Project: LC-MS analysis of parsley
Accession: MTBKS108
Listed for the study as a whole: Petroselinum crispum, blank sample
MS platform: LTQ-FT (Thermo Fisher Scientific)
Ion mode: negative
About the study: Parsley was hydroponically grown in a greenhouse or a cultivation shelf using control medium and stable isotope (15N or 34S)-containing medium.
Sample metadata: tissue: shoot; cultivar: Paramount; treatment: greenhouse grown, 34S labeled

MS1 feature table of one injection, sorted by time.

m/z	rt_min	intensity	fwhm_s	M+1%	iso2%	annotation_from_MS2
708.6575	11.55	1.3e5	12	-	-
790.6210	11.55	1.2e5	12	-	-
540.7356	11.55	1.1e5	9	-	-
624.6967	11.55	1.1e5	12	-	-
487.1780	11.91	3.9e5	13	15	2
394.2308	11.91	1.9e5	11	15	-
291.1312	11.91	1.6e5	11	9	-
488.1622	12.09	1.2e5	12	20	-
326.1094	12.12	1.8e5	12	14	-
181.0713	12.39	1.2e5	14	5	-
227.0775	12.43	1.3e5	14	7	-
181.0717	12.46	1.3e5	19	7	-
343.1247	12.53	3.9e5	12	11	2
389.1301	12.53	2.6e5	12	12	-
733.2605	12.53	1.4e5	12	21	6
650.2146	12.53	1.4e5	16	28	8
893.2977	12.56	3.3e5	10	36	9
581.1937	12.56	1.7e5	25	20	-
237.0620	12.56	1.1e5	21	8	-
549.1667	12.60	1.7e6	12	16	3
503.1617	12.60	6.5e5	12	18	3
1053.3351	12.60	5.1e5	8	35	11
539.1385	12.60	2.6e5	14	18	33
891.2825	12.60	1.8e5	10	33	-
1007.3295	12.60	1.4e5	10	38	15
387.1145	12.60	1.4e5	12	13	-
165.0402	12.60	1.2e5	14	4	-
1043.3067	12.60	1.1e5	10	46	31
741.2292	12.67	5.0e5	12	25	6
679.2163	12.67	1.9e5	21	22	6
165.0406	12.67	1.2e5	16	5	-
669.2089	12.70	1.1e6	12	21	4
1070.3269	12.70	4.9e5	10	41	13
711.2198	12.70	3.2e5	17	25	-
910.2897	12.70	2.3e5	10	30	8
908.2738	12.70	2.0e5	10	30	-
509.1728	12.70	1.8e5	19	18	-
639.1994	12.70	1.3e5	17	24	6
566.1567	12.73	2.7e6	12	15	3
507.1572	12.73	1.3e5	17	19	6
406.1205	12.77	3.3e5	17	10	2
551.1835	12.80	1.6e5	23	17	4
376.1100	12.84	1.4e5	11	10	-
374.0943	12.95	1.7e5	11	10	2
716.2102	12.99	1.5e5	9	21	-
908.2736	12.99	1.5e5	9	34	-
891.2836	13.03	3.9e5	11	29	-
746.2194	13.06	3.6e6	10	22	5
1088.3376	13.06	4.3e5	10	38	13
477.1467	13.06	3.2e5	17	15	3
1430.4567	13.06	1.7e5	10	46	23
342.1127	13.09	1.4e5	8	-	-
404.1045	13.16	4.2e6	21	9	1
729.2296	13.24	8.8e6	22	26	6
387.1143	13.24	3.3e6	22	10	1
683.2249	13.24	2.0e6	22	25	4
341.1089	13.27	2.2e6	22	8	1
1071.3471	13.27	7.6e5	22	39	14
1025.3414	13.27	6.5e5	22	36	13
1367.4616	13.27	2.7e5	21	51	21
549.1676	13.41	7.3e5	20	17	3
891.2830	13.41	4.2e5	12	27	8
191.0552	13.41	1.8e5	14	9	-
719.2025	13.41	1.2e5	33	27	29
191.0565	13.43	3.3e5	7	5	-
875.2863	13.47	1.9e6	10	30	8
1217.4044	13.47	2.8e5	12	46	18
533.1717	13.50	7.2e6	16	17	2
191.0562	13.50	1.2e6	8	1	-
695.2238	13.57	1.7e6	14	24	6
191.0556	13.57	1.3e6	6	9	2
1037.3394	13.57	6.1e5	14	36	14
191.0558	13.60	1.5e6	17	7	1
1199.3922	13.60	2.1e5	12	54	16
383.1191	13.63	4.2e6	15	10	1
191.0562	13.63	1.6e6	15	7	1
191.0564	13.67	1.4e6	8	8	1
763.1907	13.74	1.4e5	23	26	-
665.2140	13.74	1.2e5	15	26	-
192.0590	13.74	1.2e5	23	17	-
605.1566	13.77	1.1e5	13	21	-
521.1721	13.84	3.4e5	10	18	3
415.1093	13.88	1.1e5	10	16	-
551.1823	13.95	1.4e6	8	17	3
683.2248	13.95	1.3e5	12	23	-
893.2976	13.95	1.1e5	10	30	-
713.2336	13.98	2.2e6	8	20	5
209.0668	13.98	1.3e6	8	5	-
507.1932	13.98	2.6e5	8	19	-
1055.3507	13.98	1.6e5	6	-	-
401.0938	13.98	1.6e5	8	-	-
679.1935	14.01	4.7e5	6	25	-
385.0990	14.01	2.1e5	6	-	-
603.1776	14.01	1.6e5	8	23	-
769.2243	14.01	1.1e5	8	25	-
619.1722	14.04	5.0e5	12	21	5
605.1932	14.04	4.1e5	10	23	3
781.2237	14.04	2.7e5	8	27	10
175.0245	14.04	1.7e5	8	5	-
643.1723	14.04	1.5e5	12	25	-
175.0251	14.04	1.2e5	10	7	-
841.2448	14.04	1.1e5	8	-	-
337.0776	14.08	5.3e5	10	11	-
441.0886	14.08	2.3e5	10	14	-
795.2028	14.08	1.8e5	10	31	-
819.2031	14.08	1.6e5	10	32	-
351.0570	14.08	1.4e5	10	-	-
471.1355	14.08	1.1e5	10	16	-
308.0725	14.11	1.7e5	8	10	-
545.1352	14.64	6.6e5	29	17	3
203.0199	14.64	1.8e5	22	7	1
407.0467	14.64	1.4e5	17	12	3
475.1302	15.13	2.0e5	37	14	3
533.1356	15.68	1.7e5	52	18	-
619.1722	20.70	2.8e5	9	19	4
605.1930	20.70	2.8e5	9	25	3
308.0725	20.70	2.5e5	9	8	-
337.0777	20.70	2.5e5	9	8	-
615.1562	20.70	1.2e5	6	18	92
685.1820	25.66	1.5e5	26	25	5
647.2030	25.94	2.2e5	14	23	4
661.1818	26.21	4.1e5	10	22	4
538.1081	27.25	2.9e5	11	15	99
295.1035	27.25	1.6e5	26	8	1
421.1351	27.34	1.7e5	16	13	1
295.1035	27.56	1.6e5	13	-	-
409.1715	28.03	2.0e5	37	15	1
443.1223	28.30	8.1e5	15	12	2
409.1715	28.77	2.2e5	15	13	1
447.1504	28.85	5.2e5	12	16	1
493.1563	28.85	1.1e5	15	19	2
539.1980	29.06	1.1e5	13	19	2
299.0774	30.05	1.7e5	18	10	1
361.1141	30.05	1.6e5	13	11	2
351.1298	30.44	1.6e5	15	11	1
513.1825	30.65	2.8e5	25	18	2
363.1662	30.65	2.4e5	10	12	2
409.1715	30.69	1.5e6	17	15	1
773.3436	30.69	5.8e5	12	31	6
795.2919	30.77	3.6e5	14	29	6
541.2140	30.93	2.1e5	14	17	2
509.1882	30.93	1.2e5	14	17	2
431.1193	31.05	1.5e6	26	15	1
863.2447	31.05	5.3e5	12	35	8
650.2298	31.05	4.7e5	14	25	4
477.1250	31.05	3.4e5	26	17	2
747.1986	31.09	1.9e5	12	24	6
727.1928	31.21	2.8e5	26	26	6
375.1662	31.28	1.2e5	14	13	-
433.0986	31.48	3.9e5	21	13	1
395.1925	31.48	1.3e5	17	15	-
839.3181	31.52	1.3e5	14	37	7
533.1515	31.60	1.1e5	26	23	3
475.1453	31.75	9.2e5	31	18	2
329.0880	31.91	1.5e5	26	14	2
411.1506	31.99	6.1e5	24	14	1
301.0566	32.28	2.4e5	14	10	2
461.1299	32.32	2.2e5	27	18	2
447.1140	32.36	1.3e6	25	15	1
489.2189	32.61	1.9e5	17	16	-
393.1768	32.69	1.2e5	17	16	1
523.2033	32.73	1.4e5	20	21	2
365.1453	32.85	2.7e5	15	11	1
411.1509	32.89	2.1e5	15	13	2
391.1609	33.10	9.5e5	17	14	1
705.2600	33.18	7.1e5	14	30	5
359.0984	33.30	6.0e5	19	-	-
719.2031	33.30	3.6e5	14	27	5
405.1042	33.30	1.2e5	16	13	-
501.1250	33.41	1.9e5	24	19	2
423.1506	33.66	1.3e6	22	16	1
847.3081	33.66	1.9e5	17	31	8
525.2189	33.74	2.4e5	19	21	2
479.1773	33.74	1.2e5	22	17	2
393.1769	33.93	1.1e5	19	-	-
533.2452	34.05	1.8e5	14	19	2
477.1613	34.17	4.9e5	17	17	2
431.1556	34.21	2.5e6	19	17	1
863.3186	34.21	2.5e5	12	34	7
909.3233	34.21	1.2e5	12	37	11
481.2295	34.61	1.3e5	13	17	-
527.2347	34.65	4.2e5	18	23	2
931.4020	34.65	1.3e5	13	41	9
449.1665	34.72	5.6e5	20	19	2
405.1767	34.72	4.9e5	20	16	1
899.3390	34.72	4.1e5	13	36	8
907.3086	34.76	1.6e5	13	34	9
1061.3357	34.80	1.8e5	13	45	14
611.1614	34.83	1.5e6	18	26	4
457.1355	34.83	2.7e5	16	16	-
503.1413	34.83	1.1e5	16	22	2
903.2774	34.91	3.4e5	12	34	9
1057.3046	34.95	3.5e5	12	45	14
539.1988	34.95	1.5e5	16	23	-
477.1620	34.95	1.3e5	16	18	-
923.3038	34.99	2.2e5	12	38	8
814.3077	35.03	2.8e5	23	-	-
965.2787	35.07	2.0e5	19	38	10
445.1351	35.10	6.1e6	21	18	1
891.2767	35.10	5.4e6	16	41	12
881.3294	35.10	6.6e5	14	33	8
1337.4244	35.10	1.6e5	14	61	26
731.2043	35.15	7.3e5	14	32	7
813.3032	35.19	8.1e5	25	-	-
895.3086	35.19	3.1e5	14	33	-
793.3135	35.22	7.6e5	14	34	6
633.2408	35.26	1.4e5	15	25	6
863.2833	35.26	1.1e5	13	33	7
393.1768	35.29	5.5e5	15	14	1
367.1612	35.29	4.1e5	13	11	1
413.1668	35.29	3.0e5	15	13	1
653.2302	35.29	1.9e5	17	26	4
449.1670	35.33	1.4e5	17	17	-
481.1933	35.33	1.3e5	27	20	-
417.1406	35.37	1.5e5	13	14	-
539.2349	35.37	1.3e5	13	21	-
285.0619	35.44	3.4e5	32	-	-
599.1616	35.70	9.8e5	19	25	3
299.0774	35.70	8.0e5	22	10	1
687.2872	35.74	1.9e5	13	35	7
433.2084	35.74	1.8e5	15	18	-
773.2907	35.74	1.4e5	13	27	6
717.1876	35.81	9.9e5	18	31	6
623.2197	35.81	3.9e5	17	25	5
417.1036	35.85	9.2e6	27	16	1
835.2134	35.85	3.8e6	24	-	-
741.2456	35.85	5.1e5	16	26	7
323.1351	35.85	3.8e5	20	-	-
836.2164	36.00	1.3e6	24	23	-
935.2673	36.00	1.5e5	16	36	11
935.2308	36.08	1.2e5	13	36	12
843.2775	36.11	1.7e5	13	31	7
1027.2572	36.11	1.2e5	11	44	14
609.1466	36.14	2.1e5	12	23	4
539.1986	36.14	1.4e5	12	20	-
595.1666	36.21	4.7e5	12	24	4	C27H31O15-
561.1465	36.25	1.2e5	21	22	-
457.1354	36.35	2.6e5	17	18	1
293.1244	36.42	2.9e5	8	-	-
805.3348	36.45	1.9e5	13	29	7
379.1609	36.49	1.3e6	16	13	1
425.1663	36.49	1.1e6	18	15	1
673.2917	36.49	9.7e5	13	27	5
503.2350	36.49	1.8e5	16	19	-
293.1243	36.53	4.5e5	12	9	-
863.3762	36.53	2.6e5	14	35	8
483.2084	36.57	4.5e5	18	18	1
523.2037	36.57	1.3e5	22	20	3
521.1880	36.75	2.1e5	14	18	-
505.1932	36.78	2.7e5	14	20	3
609.1459	36.82	1.8e6	12	26	4
639.1572	36.82	1.8e5	12	25	6
459.1876	36.82	1.7e5	12	18	-
935.2462	36.85	7.3e5	12	43	10
507.2091	36.85	2.1e5	19	22	3
965.2578	36.85	1.5e5	11	45	-
785.2870	36.88	1.0e6	13	34	7
457.1356	36.88	3.3e5	17	17	-
833.3093	36.92	2.5e5	15	42	8
783.2363	36.92	1.9e5	13	37	9
379.1615	36.92	1.5e5	9	-	-
705.2617	36.96	4.2e5	19	25	7
843.3338	36.96	1.9e5	13	37	25
751.2677	37.00	1.6e5	15	28	6
651.1926	37.03	1.3e7	18	32	7
977.2917	37.03	4.6e6	18	49	15
325.0930	37.03	3.1e6	22	-	-
769.2567	37.03	5.0e5	13	33	8
371.0990	37.03	1.9e5	24	16	-
1303.3972	37.03	1.6e5	13	84	23
809.3095	37.07	7.2e5	13	35	7
483.2090	37.07	4.9e5	15	16	2
1291.3610	37.17	1.6e5	11	60	22
619.2254	37.17	1.2e5	12	31	-
965.2556	37.21	1.3e6	11	45	11
811.2785	37.21	2.8e5	11	38	9
787.3036	37.21	1.9e5	21	38	-
639.1561	37.28	2.4e6	13	28	4
685.1614	37.28	9.8e5	13	29	6
1279.3230	37.28	3.4e5	11	54	21
485.1783	37.28	1.9e5	13	23	-
497.1881	37.35	1.1e5	15	20	-
525.2196	37.42	1.1e5	12	21	-
373.1507	37.45	2.7e5	12	14	-
785.1934	37.55	2.7e5	15	34	7
593.1506	37.59	6.8e6	15	29	5
1187.3108	37.59	3.1e5	13	53	19
1055.3625	37.59	1.7e5	16	47	14
1125.3312	37.59	1.6e5	13	50	19
531.1723	37.63	4.2e5	17	20	2
1025.3146	37.63	1.8e5	14	53	17
603.1934	37.67	1.8e5	14	23	3
963.3359	37.67	1.2e5	14	45	10
893.3661	37.74	3.2e5	19	39	9
685.1622	37.74	3.0e5	12	24	7
431.1563	37.74	2.3e5	16	16	-
695.1468	37.78	1.4e5	14	27	-
507.2082	37.89	1.3e6	30	22	2
547.2613	37.89	1.8e5	11	22	-
461.2028	37.93	7.7e5	28	18	1
909.3605	38.09	2.1e5	18	38	-
565.2501	38.12	1.2e6	19	24	3
519.2451	38.12	4.1e5	17	24	2
967.4025	38.12	2.9e5	15	48	-
401.1451	38.20	6.1e6	20	15	1
447.1506	38.20	5.0e6	15	17	1
849.3012	38.20	2.1e6	15	34	7
269.1035	38.20	1.2e5	20	14	-
757.2564	38.23	3.0e5	15	29	6
817.3142	38.27	1.5e5	15	35	-
1097.2990	38.31	9.3e5	10	49	16
737.2876	38.31	1.1e5	14	40	-
695.1456	38.37	3.7e6	14	30	5
651.1570	38.37	4.8e5	14	26	5
829.2200	38.37	2.0e5	11	41	10
583.2038	38.40	2.9e5	13	25	-
1159.3740	38.40	2.0e5	11	51	20
509.2243	38.43	6.9e5	18	20	2
463.2190	38.43	3.2e5	20	19	-
1213.3845	38.43	1.5e5	11	58	-
563.2344	38.46	1.1e6	14	24	3
1135.3737	38.46	1.3e5	12	46	19
771.1991	38.46	1.3e5	12	29	9
517.2293	38.50	6.1e5	14	22	2
485.2243	38.53	5.4e5	12	16	2
439.2189	38.53	4.4e5	12	14	-
843.3290	38.57	5.6e5	10	34	8
765.3184	38.57	4.7e5	12	32	8
789.3189	38.57	2.8e5	21	32	8
459.1512	38.57	2.7e5	14	17	-
785.2514	38.60	1.2e5	15	36	8
325.0930	38.71	1.5e6	21	12	1
651.1928	38.71	1.1e6	19	29	5
787.3033	38.71	1.1e5	21	33	-
1051.2564	38.81	1.4e6	13	47	14
725.1563	38.84	7.9e6	13	33	7
681.1675	38.84	6.8e5	17	28	5
1451.3232	38.84	4.4e5	13	77	26
519.1149	38.84	4.2e5	15	20	2
863.2986	38.84	2.7e5	15	41	9
769.1987	38.84	1.4e5	13	33	-
759.2722	38.84	1.3e5	13	30	-
1088.2409	38.84	1.3e5	13	115	-
583.2036	38.92	5.7e5	17	25	3
765.3185	38.96	2.0e5	11	29	7
791.3349	38.96	1.3e5	11	34	7
485.2243	38.99	4.2e5	15	17	2
511.2400	38.99	4.1e5	15	20	-
439.2189	38.99	3.0e5	15	16	1
465.2347	38.99	1.6e5	10	19	-
695.1466	39.03	3.8e5	12	28	6
433.2082	39.03	3.8e5	15	15	1
651.1572	39.03	1.3e5	15	28	5
363.1664	39.09	1.5e5	18	14	-
431.1927	39.09	1.5e5	20	17	4
591.2874	39.09	1.1e5	13	24	-
799.2074	39.19	1.2e6	12	36	8
509.2242	39.19	4.3e5	14	19	2
463.2190	39.19	1.3e5	14	21	-
547.1672	39.32	3.3e5	18	19	-
681.1673	39.35	2.6e5	15	23	5
327.1087	39.39	4.8e5	19	11	-
377.1819	39.39	4.1e5	13	13	1
659.2924	39.39	1.6e5	13	34	6
769.1981	39.43	1.5e5	12	37	8
695.1454	39.60	1.6e6	11	30	5
651.1567	39.60	5.2e5	13	28	4
919.1991	39.60	1.9e5	11	38	10
917.2037	39.60	1.1e5	13	35	-
1391.3033	39.64	1.3e5	11	64	29
1081.3411	39.68	3.4e5	13	50	15
431.1922	39.74	1.3e6	14	16	1
629.2453	39.74	3.2e5	12	26	5
893.4024	39.74	2.2e5	17	44	12
381.1769	39.78	4.2e5	14	13	1
427.1824	39.78	3.4e5	14	13	1
507.2082	39.81	1.1e6	29	21	2
461.2032	39.81	2.7e5	19	19	-
725.1560	39.92	7.7e5	13	30	5
531.1357	39.92	3.8e5	17	19	2
681.1674	39.92	1.9e5	15	27	5
487.1461	39.92	1.6e5	17	17	3
523.2037	40.06	2.1e5	30	18	2
695.2190	40.09	2.8e5	15	28	5
427.2188	40.09	1.4e5	15	16	-
505.1930	40.21	3.3e5	18	18	1
725.1562	40.28	6.3e5	13	28	5
503.1774	40.28	3.2e5	15	21	2
433.2083	40.28	2.6e5	15	17	-
553.1932	40.39	1.9e5	15	25	3
629.2454	40.39	1.3e5	15	28	5
509.2238	40.42	1.1e6	17	22	2
463.2185	40.42	6.9e5	13	18	1
381.1770	40.42	1.1e5	6	-	-
427.1825	40.49	1.4e5	15	16	-
381.1769	40.53	1.9e5	11	14	-
379.1613	40.60	1.4e5	13	14	-
503.1408	40.67	3.6e5	22	20	2
365.1820	40.71	2.3e5	15	13	-
569.2091	40.71	1.4e5	15	21	-
